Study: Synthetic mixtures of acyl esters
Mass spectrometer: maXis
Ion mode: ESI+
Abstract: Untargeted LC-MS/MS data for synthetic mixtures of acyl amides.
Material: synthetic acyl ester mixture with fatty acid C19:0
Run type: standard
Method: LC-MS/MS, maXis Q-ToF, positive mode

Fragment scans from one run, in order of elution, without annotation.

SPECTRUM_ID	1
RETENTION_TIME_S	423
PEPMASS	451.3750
#;mz;rel_int
1;163.076;3
2;170.095;9
3;193.083;6
4;207.094;3
5;223.098;4
6;449.203;7
7;449.250;4
8;449.360;11
9;451.376;100

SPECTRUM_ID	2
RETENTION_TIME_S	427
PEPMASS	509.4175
#;mz;rel_int
1;181.079;2
2;223.098;2
3;240.231;11
4;251.126;2
5;271.269;2
6;298.311;9
7;299.305;3
8;310.311;2
9;311.309;2
10;323.148;2
11;327.333;2
12;509.418;100

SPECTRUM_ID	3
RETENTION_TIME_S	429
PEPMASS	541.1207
#;mz;rel_int
1;149.041;5
2;167.056;4
3;268.258;8
4;283.042;5
5;299.061;14
6;300.070;4
7;301.058;11
8;302.057;4
9;346.982;4
10;541.120;100

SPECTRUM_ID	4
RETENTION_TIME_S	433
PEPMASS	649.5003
#;mz;rel_int
1;183.095;3
2;193.086;2
3;339.324;4
4;355.269;4
5;363.253;2
6;378.275;2
7;381.259;4
8;384.387;4
9;395.279;9
10;419.315;3
11;433.328;2
12;437.322;10
13;438.323;2
14;451.337;10
15;461.377;2
16;465.357;7
17;479.374;2
18;489.390;4
19;493.386;5
20;494.386;2
21;507.402;8
22;535.435;3
23;589.499;2
24;590.483;2
25;608.427;7
26;610.436;2
27;647.467;4
28;649.502;100

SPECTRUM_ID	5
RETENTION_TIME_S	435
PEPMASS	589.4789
#;mz;rel_int
1;195.100;1
2;255.120;1
3;292.131;1
4;321.239;8
5;322.246;2
6;325.163;1
7;385.180;1
8;475.381;1
9;517.354;1
10;553.418;6
11;554.425;3
12;587.458;1
13;589.480;100

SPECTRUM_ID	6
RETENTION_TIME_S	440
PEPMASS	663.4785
#;mz;rel_int
1;251.124;21
2;252.132;3
3;269.135;2
4;365.192;13
5;366.196;3
6;380.394;5
7;381.391;2
8;435.347;7
9;436.343;2
10;495.267;1
11;549.413;26
12;550.418;8
13;551.411;3
14;661.503;2
15;663.481;100

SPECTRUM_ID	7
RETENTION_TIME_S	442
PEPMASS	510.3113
#;mz;rel_int
1;248.163;53
2;249.167;10
3;343.257;3
4;398.185;7
5;399.188;3
6;510.311;100

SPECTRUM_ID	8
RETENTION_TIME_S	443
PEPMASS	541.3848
#;mz;rel_int
1;164.076;1
2;179.066;1
3;181.084;1
4;193.080;1
5;195.095;2
6;209.078;2
7;211.092;1
8;219.208;1
9;221.079;1
10;223.103;1
11;235.127;2
12;237.109;2
13;243.097;1
14;257.146;1
15;281.131;1
16;327.226;13
17;328.230;4
18;383.285;2
19;409.230;1
20;539.265;2
21;539.322;1
22;539.406;3
23;541.386;100

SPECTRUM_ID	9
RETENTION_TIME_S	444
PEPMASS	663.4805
#;mz;rel_int
1;237.113;7
2;251.126;7
3;355.214;12
4;355.264;19
5;369.225;42
6;380.387;12
7;391.279;7
8;409.295;10
9;410.298;8
10;447.338;10
11;451.345;10
12;465.350;18
13;479.366;9
14;480.382;9
15;661.518;10
16;663.474;100

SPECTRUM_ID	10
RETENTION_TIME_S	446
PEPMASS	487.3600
#;mz;rel_int
1;255.120;2
2;485.340;2
3;487.360;100

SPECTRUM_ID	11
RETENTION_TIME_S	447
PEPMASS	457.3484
#;mz;rel_int
1;179.069;5
2;455.229;5
3;457.349;100

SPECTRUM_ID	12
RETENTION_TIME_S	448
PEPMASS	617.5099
#;mz;rel_int
1;163.070;3
2;193.081;1
3;195.095;1
4;317.177;2
5;317.206;4
6;321.236;3
7;322.241;2
8;331.220;4
9;349.236;3
10;371.972;1
11;393.972;4
12;413.977;1
13;447.346;3
14;448.345;2
15;461.357;2
16;462.361;2
17;463.372;1
18;475.997;1
19;477.994;2
20;540.004;5
21;549.452;3
22;558.012;4
23;561.428;1
24;575.461;2
25;585.461;1
26;615.490;3
27;617.511;100

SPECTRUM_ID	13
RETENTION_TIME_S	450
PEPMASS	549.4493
#;mz;rel_int
1;165.052;20
2;209.071;38
3;277.141;25
4;546.411;83
5;547.313;24
6;547.383;87
7;547.452;32
8;549.449;100

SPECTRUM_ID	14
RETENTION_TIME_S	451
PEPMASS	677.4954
#;mz;rel_int
1;163.141;2
2;179.110;3
3;197.072;2
4;251.124;16
5;295.148;2
6;309.202;5
7;355.263;3
8;365.192;9
9;367.203;2
10;391.279;15
11;392.280;2
12;397.310;5
13;413.338;4
14;449.363;5
15;465.318;13
16;466.328;2
17;547.392;10
18;548.398;4
19;563.426;14
20;564.434;5
21;675.451;2
22;675.546;2
23;677.494;100

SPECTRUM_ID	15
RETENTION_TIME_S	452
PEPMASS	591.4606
#;mz;rel_int
1;239.087;3
2;293.170;9
3;294.176;3
4;323.257;3
5;435.348;4
6;477.390;8
7;478.391;3
8;589.424;18
9;589.478;9
10;591.467;100

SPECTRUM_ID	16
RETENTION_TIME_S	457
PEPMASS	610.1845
#;mz;rel_int
1;147.064;4
2;149.044;16
3;167.054;20
4;221.083;16
5;225.041;6
6;239.094;46
7;240.096;11
8;266.998;11
9;281.051;13
10;285.008;40
11;286.008;10
12;287.006;6
13;299.061;48
14;300.062;12
15;301.058;6
16;303.020;4
17;344.976;8
18;355.069;100
19;356.069;34
20;357.067;21
21;373.082;6
22;400.985;9
23;401.984;4
24;415.036;11
25;416.036;5
26;418.994;13
27;419.995;6
28;420.993;4

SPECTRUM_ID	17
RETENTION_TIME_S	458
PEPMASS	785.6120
#;mz;rel_int
1;785.464;6
2;785.612;100

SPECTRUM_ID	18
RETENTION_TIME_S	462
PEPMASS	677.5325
#;mz;rel_int
1;145.853;4
2;193.116;4
3;197.113;4
4;211.092;4
5;343.255;4
6;409.286;7
7;423.303;5
8;465.356;19
9;675.515;6
10;677.530;100

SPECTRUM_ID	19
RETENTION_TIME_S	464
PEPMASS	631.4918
#;mz;rel_int
1;305.207;7
2;331.220;7
3;343.253;5
4;349.239;7
5;377.282;5
6;433.335;4
7;461.350;4
8;475.374;6
9;563.470;12
10;629.439;5
11;629.512;12
12;631.494;100

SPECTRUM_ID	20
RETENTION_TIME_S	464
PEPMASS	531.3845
#;mz;rel_int
1;529.378;2
2;531.388;100

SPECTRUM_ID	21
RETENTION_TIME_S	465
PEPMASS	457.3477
#;mz;rel_int
1;455.330;4
2;457.350;100

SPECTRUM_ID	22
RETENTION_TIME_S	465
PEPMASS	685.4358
#;mz;rel_int
1;355.262;1
2;685.436;100

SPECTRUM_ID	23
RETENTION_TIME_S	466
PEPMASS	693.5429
#;mz;rel_int
1;395.254;42
2;396.260;8
3;397.262;2
4;691.513;1
5;693.543;100

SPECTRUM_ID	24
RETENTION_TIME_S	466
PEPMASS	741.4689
#;mz;rel_int
1;439.202;17
2;440.203;5
3;495.265;79
4;496.266;28
5;497.275;4
6;551.329;100
7;552.331;40
8;553.338;6
9;607.391;90
10;608.395;35
11;609.399;7
12;663.455;68
13;664.458;25
14;665.463;7

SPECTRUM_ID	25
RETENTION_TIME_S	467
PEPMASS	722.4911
#;mz;rel_int
1;439.205;5
2;495.265;27
3;496.269;7
4;551.329;30
5;552.331;10
6;607.391;27
7;608.395;11
8;663.453;18
9;664.457;8
10;685.436;100
11;686.441;20

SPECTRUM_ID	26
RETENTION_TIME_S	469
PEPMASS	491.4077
#;mz;rel_int
1;488.367;36
2;489.365;7
3;491.408;100

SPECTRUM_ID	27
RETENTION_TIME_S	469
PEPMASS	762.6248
#;mz;rel_int
1;227.143;4
2;259.167;5
3;319.240;6
4;337.247;10
5;369.279;100
6;370.282;26
7;371.281;5
8;387.287;7

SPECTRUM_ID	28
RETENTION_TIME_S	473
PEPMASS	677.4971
#;mz;rel_int
1;251.125;5
2;265.140;30
3;266.142;7
4;379.208;22
5;380.216;5
6;435.342;7
7;549.410;9
8;550.417;3
9;677.497;100

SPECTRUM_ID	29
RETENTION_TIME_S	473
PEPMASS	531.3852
#;mz;rel_int
1;179.106;2
2;212.201;2
3;234.181;2
4;529.377;4
5;531.386;100

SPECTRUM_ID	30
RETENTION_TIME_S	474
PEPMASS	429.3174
#;mz;rel_int
1;255.117;4
2;427.241;5
3;429.319;100

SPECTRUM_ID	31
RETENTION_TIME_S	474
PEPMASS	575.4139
#;mz;rel_int
1;267.120;3
2;307.223;9
3;573.405;4
4;575.413;100

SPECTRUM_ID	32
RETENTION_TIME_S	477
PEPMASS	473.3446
#;mz;rel_int
1;471.327;5
2;473.345;100

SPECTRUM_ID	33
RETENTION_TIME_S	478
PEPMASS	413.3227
#;mz;rel_int
1;209.074;5
2;251.086;6
3;413.322;100

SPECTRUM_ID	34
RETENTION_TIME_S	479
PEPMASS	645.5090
#;mz;rel_int
1;209.078;3
2;353.187;3
3;363.250;5
4;377.269;7
5;378.273;4
6;433.335;3
7;461.354;4
8;475.379;3
9;489.395;8
10;490.399;4
11;577.484;6
12;578.482;3
13;643.524;6
14;645.511;100

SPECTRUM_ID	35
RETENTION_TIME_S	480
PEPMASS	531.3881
#;mz;rel_int
1;529.375;3
2;531.388;100

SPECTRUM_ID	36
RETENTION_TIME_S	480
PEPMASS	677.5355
#;mz;rel_int
1;343.257;6
2;353.230;2
3;381.209;3
4;409.295;3
5;423.312;4
6;437.325;3
7;447.339;3
8;451.353;2
9;489.388;2
10;490.396;3
11;503.420;3
12;675.477;3
13;675.551;4
14;677.534;100

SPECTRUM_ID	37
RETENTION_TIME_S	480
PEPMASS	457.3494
#;mz;rel_int
1;193.081;5
2;195.099;4
3;267.125;8
4;457.348;100

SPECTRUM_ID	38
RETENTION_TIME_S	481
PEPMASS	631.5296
#;mz;rel_int
1;253.141;1
2;279.124;2
3;313.210;6
4;321.240;6
5;322.242;2
6;327.225;5
7;334.227;1
8;353.194;3
9;365.194;1
10;573.484;1
11;595.465;6
12;596.477;2
13;629.551;1
14;631.530;100

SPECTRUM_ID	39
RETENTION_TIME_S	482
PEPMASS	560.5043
#;mz;rel_int
1;197.076;1
2;249.148;3
3;262.214;9
4;263.158;2
5;558.489;9
6;560.502;100

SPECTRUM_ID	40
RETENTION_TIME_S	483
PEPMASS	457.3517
#;mz;rel_int
1;455.336;5
2;457.349;100

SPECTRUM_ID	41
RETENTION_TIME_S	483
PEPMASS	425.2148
#;mz;rel_int
1;147.080;47
2;237.107;75
3;279.161;73
4;295.151;52
5;312.326;81
6;368.387;100
7;369.391;50

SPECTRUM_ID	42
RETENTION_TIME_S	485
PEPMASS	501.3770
#;mz;rel_int
1;499.243;4
2;501.377;100

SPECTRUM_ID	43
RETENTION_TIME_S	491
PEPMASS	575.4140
#;mz;rel_int
1;150.095;4
2;295.151;4
3;572.496;9
4;573.419;6
5;573.488;6
6;575.412;100

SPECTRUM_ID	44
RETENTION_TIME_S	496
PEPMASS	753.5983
#;mz;rel_int
1;455.310;87
2;456.315;27
3;457.319;4
4;473.319;11
5;753.600;100

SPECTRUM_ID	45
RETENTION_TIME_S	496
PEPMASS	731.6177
#;mz;rel_int
1;159.115;5
2;209.129;4
3;213.162;4
4;227.142;4
5;245.151;16
6;319.242;6
7;337.252;18
8;338.256;6
9;355.263;36
10;356.265;10
11;397.309;100
12;398.311;23
13;399.315;5
14;415.317;7

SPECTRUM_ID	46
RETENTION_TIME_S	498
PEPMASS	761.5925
#;mz;rel_int
1;419.248;2
2;475.372;1
3;759.576;2
4;759.644;9
5;761.591;100

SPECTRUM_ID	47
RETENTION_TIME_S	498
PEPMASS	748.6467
#;mz;rel_int
1;213.167;8
2;245.150;8
3;319.239;11
4;337.250;20
5;338.257;6
6;347.292;5
7;355.257;19
8;397.308;100
9;398.314;26
10;415.328;6
11;455.311;88
12;473.319;9
13;745.630;10
14;746.632;5

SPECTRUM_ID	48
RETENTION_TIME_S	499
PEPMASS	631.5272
#;mz;rel_int
1;333.237;1
2;335.214;1
3;435.345;2
4;519.429;1
5;589.481;7
6;590.483;3
7;631.527;100

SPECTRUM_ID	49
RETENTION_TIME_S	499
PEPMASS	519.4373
#;mz;rel_int
1;165.088;3
2;251.088;3
3;517.304;3
4;517.370;64
5;519.438;100

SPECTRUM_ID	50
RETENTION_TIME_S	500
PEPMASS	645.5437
#;mz;rel_int
1;321.240;13
2;323.254;7
3;645.544;100

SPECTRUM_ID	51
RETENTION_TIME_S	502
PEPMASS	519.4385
#;mz;rel_int
1;517.370;100
2;519.437;72
